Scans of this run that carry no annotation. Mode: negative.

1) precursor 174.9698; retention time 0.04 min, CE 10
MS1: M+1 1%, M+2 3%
99.5802 = 88
130.9775 = 75
156.9246 = 100
169.2191 = 51

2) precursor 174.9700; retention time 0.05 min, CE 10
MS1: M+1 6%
62.0599 = 19
76.0016 = 36
86.9843 = 50
99.9353 = 26
130.9768 = 100
158.9157 = 56

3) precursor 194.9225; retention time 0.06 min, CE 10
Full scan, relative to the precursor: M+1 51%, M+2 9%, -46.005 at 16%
150.9272 = 100
154.3643 = 42

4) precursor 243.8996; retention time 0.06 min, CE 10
158.1974 = 62
174.9691 = 72
224.8466 = 100

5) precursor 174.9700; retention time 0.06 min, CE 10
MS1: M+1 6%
135.0095 = 92
174.9703 = 100

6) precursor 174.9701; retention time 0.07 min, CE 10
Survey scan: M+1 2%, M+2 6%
98.0600 = 18
115.9896 = 52
131.9825 = 19
158.0658 = 24
169.8425 = 100

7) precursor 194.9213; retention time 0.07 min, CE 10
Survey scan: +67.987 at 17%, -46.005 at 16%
93.0540 = 53
152.9106 = 100
154.9075 = 42

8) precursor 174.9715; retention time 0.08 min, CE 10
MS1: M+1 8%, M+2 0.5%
113.6244 = 65
132.0467 = 100
142.7965 = 73
146.9766 = 80

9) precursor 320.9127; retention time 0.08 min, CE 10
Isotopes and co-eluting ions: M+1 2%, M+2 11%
130.9753 = 69
174.9689 = 83
186.9517 = 42
202.9546 = 78
206.8599 = 44
256.9192 = 100

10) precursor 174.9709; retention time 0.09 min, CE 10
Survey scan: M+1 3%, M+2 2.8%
86.9830 = 32
102.9769 = 50
125.9092 = 100
130.9757 = 78
131.8956 = 53

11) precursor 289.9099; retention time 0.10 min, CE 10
145.9046 = 35
201.9377 = 52
203.9166 = 48
209.8864 = 100
227.8703 = 38
245.8790 = 33
271.9036 = 60

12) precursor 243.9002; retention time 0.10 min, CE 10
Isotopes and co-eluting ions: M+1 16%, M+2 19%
174.9719 = 95
207.8793 = 100

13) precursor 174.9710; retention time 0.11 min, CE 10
52.1553 = 60
70.2633 = 100
70.5351 = 97
83.3693 = 75
101.9507 = 55
102.7064 = 42
139.4215 = 55
142.1978 = 100
174.9719 = 70

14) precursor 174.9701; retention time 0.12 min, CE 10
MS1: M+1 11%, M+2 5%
67.8368 = 45
70.5490 = 41
116.1057 = 24
130.9777 = 39
155.5696 = 100
159.0508 = 19

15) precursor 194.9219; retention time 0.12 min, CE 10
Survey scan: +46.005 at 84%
132.8765 = 52
148.9118 = 35
150.9267 = 100

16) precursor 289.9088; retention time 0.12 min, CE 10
150.9757 = 100
246.8682 = 64
247.9188 = 51

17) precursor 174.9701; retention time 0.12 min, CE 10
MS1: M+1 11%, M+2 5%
133.8728 = 100

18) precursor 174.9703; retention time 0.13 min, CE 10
85.1214 = 100
102.9780 = 20
146.1925 = 49
162.8828 = 22

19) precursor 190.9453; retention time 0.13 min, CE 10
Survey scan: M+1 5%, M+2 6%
132.9194 = 100
171.8899 = 47
188.8781 = 60

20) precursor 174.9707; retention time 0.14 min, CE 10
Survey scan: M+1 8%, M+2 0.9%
62.2439 = 16
63.5625 = 50
67.7001 = 18
68.5054 = 15
118.3970 = 49
126.3247 = 78
130.9755 = 100
133.2824 = 27

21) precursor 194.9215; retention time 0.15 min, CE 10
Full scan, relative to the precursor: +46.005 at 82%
103.9486 = 24
132.9142 = 31
152.9072 = 100
153.9070 = 62

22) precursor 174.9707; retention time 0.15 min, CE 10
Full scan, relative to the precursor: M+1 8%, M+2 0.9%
130.8990 = 100

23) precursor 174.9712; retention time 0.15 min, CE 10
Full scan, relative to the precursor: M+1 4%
55.9883 = 32
99.0016 = 72
102.9824 = 30
130.9751 = 100

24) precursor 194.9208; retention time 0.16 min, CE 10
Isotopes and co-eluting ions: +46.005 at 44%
118.9078 = 81
132.9143 = 100

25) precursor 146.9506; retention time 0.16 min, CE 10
58.9846 = 33
102.9813 = 100

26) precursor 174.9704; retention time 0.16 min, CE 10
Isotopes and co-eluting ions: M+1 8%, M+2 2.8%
58.4037 = 65
98.6617 = 100
118.3816 = 65
130.9767 = 64
144.1608 = 69

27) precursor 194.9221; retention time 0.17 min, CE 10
165.9110 = 100

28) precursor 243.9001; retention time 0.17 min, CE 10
207.8800 = 67
209.8811 = 36
227.8642 = 100
227.9099 = 69

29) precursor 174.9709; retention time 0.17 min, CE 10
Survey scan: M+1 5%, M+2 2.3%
55.1897 = 62
70.2351 = 100
84.1523 = 71
140.2324 = 36

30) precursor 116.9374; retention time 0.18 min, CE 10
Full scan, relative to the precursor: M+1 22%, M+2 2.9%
117.3112 = 100

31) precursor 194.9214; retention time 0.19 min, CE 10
135.0456 = 100
147.9073 = 28
151.9243 = 53
152.9064 = 32

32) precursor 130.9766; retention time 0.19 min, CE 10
77.9757 = 100

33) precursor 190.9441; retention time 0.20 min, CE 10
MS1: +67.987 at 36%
147.9151 = 68
152.9308 = 100
164.9095 = 42

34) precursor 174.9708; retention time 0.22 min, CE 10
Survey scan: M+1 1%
101.1395 = 100
130.9757 = 60
146.9750 = 74
160.9144 = 45

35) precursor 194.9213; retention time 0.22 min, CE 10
132.9143 = 93
152.9078 = 100
152.9230 = 57

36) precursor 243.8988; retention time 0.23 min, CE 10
156.9048 = 37
174.9213 = 29
174.9677 = 100

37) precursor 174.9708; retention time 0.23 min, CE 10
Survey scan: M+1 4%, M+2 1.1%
59.1834 = 83
123.7230 = 100
142.5872 = 100
164.5552 = 39

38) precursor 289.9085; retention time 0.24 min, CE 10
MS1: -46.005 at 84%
168.9026 = 100
210.8820 = 52
245.8591 = 36
246.8744 = 60
247.9152 = 100
262.8737 = 79
271.9002 = 43

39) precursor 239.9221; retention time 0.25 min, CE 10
132.9143 = 39
148.9121 = 68
150.9274 = 100
151.8971 = 24
151.9268 = 24
162.9032 = 21
194.9239 = 20
222.8799 = 37

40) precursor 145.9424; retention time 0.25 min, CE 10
59.3632 = 100

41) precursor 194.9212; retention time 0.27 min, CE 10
63.9369 = 75
69.0002 = 64
176.9289 = 68
194.9250 = 100

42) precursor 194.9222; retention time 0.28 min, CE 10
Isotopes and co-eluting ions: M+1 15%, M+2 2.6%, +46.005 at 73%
150.9306 = 100
154.9084 = 33

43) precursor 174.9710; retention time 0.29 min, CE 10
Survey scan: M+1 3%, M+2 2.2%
123.8961 = 100
130.0313 = 13
130.9735 = 37
130.9779 = 47
146.9734 = 27
147.8732 = 88

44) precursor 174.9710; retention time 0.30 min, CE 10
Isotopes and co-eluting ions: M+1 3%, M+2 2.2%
91.0055 = 100
102.9791 = 72
174.9747 = 47

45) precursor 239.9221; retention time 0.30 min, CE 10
84.9693 = 61
137.9153 = 74
148.9315 = 37
149.9206 = 30
150.9260 = 76
150.9328 = 100
167.9192 = 52
174.9701 = 37

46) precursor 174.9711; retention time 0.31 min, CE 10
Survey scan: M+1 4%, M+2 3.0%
86.9827 = 100
96.8805 = 93
146.9697 = 100
149.0853 = 74

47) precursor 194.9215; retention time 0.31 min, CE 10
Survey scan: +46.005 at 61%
133.9133 = 100
170.9560 = 52

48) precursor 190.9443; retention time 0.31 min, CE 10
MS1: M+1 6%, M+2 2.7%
58.9630 = 31
102.9586 = 85
102.9631 = 18
103.9598 = 54
110.0290 = 62
146.9098 = 100
156.9222 = 60

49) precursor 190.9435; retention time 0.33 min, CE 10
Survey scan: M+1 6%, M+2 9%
69.9513 = 79
162.9091 = 100

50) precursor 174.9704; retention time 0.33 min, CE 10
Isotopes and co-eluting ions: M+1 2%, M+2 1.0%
131.9771 = 100

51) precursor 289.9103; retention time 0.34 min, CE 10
147.9044 = 100
151.9174 = 58
197.9221 = 68
208.8835 = 68
227.9120 = 98
243.9211 = 83
272.8934 = 73

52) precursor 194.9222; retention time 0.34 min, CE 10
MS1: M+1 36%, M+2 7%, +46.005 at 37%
150.9284 = 23
152.9051 = 42
152.9105 = 39
154.9229 = 100

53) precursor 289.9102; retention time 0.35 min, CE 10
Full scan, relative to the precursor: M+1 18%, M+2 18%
194.9177 = 42
194.9250 = 29
217.9888 = 86
224.8986 = 100
232.8484 = 86
244.9482 = 64

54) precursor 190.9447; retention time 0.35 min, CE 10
150.9274 = 100
164.9090 = 50

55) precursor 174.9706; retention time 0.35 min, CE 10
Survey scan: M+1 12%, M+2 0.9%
99.6958 = 27
122.0321 = 52
133.0541 = 39
149.5292 = 29
174.9676 = 100

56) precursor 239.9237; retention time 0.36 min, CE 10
130.9757 = 15
150.9263 = 100
152.9232 = 10
174.9729 = 18
224.8772 = 16

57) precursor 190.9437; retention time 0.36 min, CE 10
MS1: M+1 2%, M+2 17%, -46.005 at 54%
70.4272 = 100
148.0838 = 71

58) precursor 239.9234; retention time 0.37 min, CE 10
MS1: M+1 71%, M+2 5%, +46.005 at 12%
76.9771 = 33
90.9472 = 49
130.9799 = 22
150.9264 = 100
150.9332 = 56
150.9377 = 47
159.9050 = 55
194.9218 = 100
196.9339 = 20
221.8783 = 41
222.8765 = 41

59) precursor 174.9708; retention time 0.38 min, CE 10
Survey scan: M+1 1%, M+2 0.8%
66.4842 = 63
91.5234 = 35
135.5760 = 32
168.1600 = 100

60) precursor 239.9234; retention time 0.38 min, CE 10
120.0686 = 79
120.9423 = 100
158.9322 = 100
166.9267 = 62

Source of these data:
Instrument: Waters SYNAPT G2-S
